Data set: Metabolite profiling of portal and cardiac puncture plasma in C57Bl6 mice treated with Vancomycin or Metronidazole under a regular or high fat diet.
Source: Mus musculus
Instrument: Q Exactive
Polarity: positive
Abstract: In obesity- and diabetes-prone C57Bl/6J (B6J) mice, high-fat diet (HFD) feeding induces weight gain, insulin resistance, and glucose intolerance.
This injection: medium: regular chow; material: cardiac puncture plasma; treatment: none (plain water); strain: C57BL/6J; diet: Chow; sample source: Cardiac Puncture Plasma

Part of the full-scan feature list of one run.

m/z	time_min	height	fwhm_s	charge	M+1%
724.521	5.54	1.2e6	3	1	47
80.020	5.54	4.6e5	23	-	-
137.064	5.54	4.2e5	4	-	-
722.506	5.54	3.5e5	3	-	-
327.199	5.54	2.4e5	6	-	-
79.018	5.55	4.0e5	6	-	-
140.106	5.55	2.7e5	13	-	-
788.514	5.55	2.2e5	3	1	43
360.336	5.56	1.5e6	4	1	25
767.533	5.56	1.2e6	4	-	-
782.598	5.56	6.2e5	5	-	-
387.355	5.56	2.8e5	3	-	-
428.246	5.57	2.4e5	9	-	-
139.041	5.57	2.3e5	5	-	-
267.153	5.57	6.7e5	7	1	12
388.391	5.57	6.5e5	3	1	28
783.601	5.57	3.2e5	5	-	-
639.442	5.57	2.2e5	6	2	62
168.122	5.57	1.9e5	60	-	-
786.497	5.57	1.8e5	3	1	47
83.060	5.58	7.0e5	41	-	-
186.075	5.58	4.3e5	12	-	-
762.499	5.58	3.2e5	4	-	-
84.945	5.58	3.0e5	3	-	-
341.096	5.58	2.4e5	3	-	-
84.943	5.58	1.9e5	3	-	-
126.054	5.58	1.9e5	57	-	-
754.566	5.58	1.2e6	3	1	48
750.535	5.59	1.9e6	4	1	47
780.581	5.59	6.8e5	9	1	45
719.495	5.59	1.9e5	5	-	-
394.321	5.60	2.2e5	4	1	28
80.024	5.60	1.1e6	3	1	12
728.552	5.60	7.1e5	4	1	44
726.536	5.60	5.9e5	3	1	43
332.307	5.60	4.0e5	6	-	-
74.096	5.60	1.9e6	2	-	-
738.500	5.60	7.8e5	3	1	44
474.202	5.60	2.1e5	3	1	28
342.370	5.61	2.6e5	3	1	21
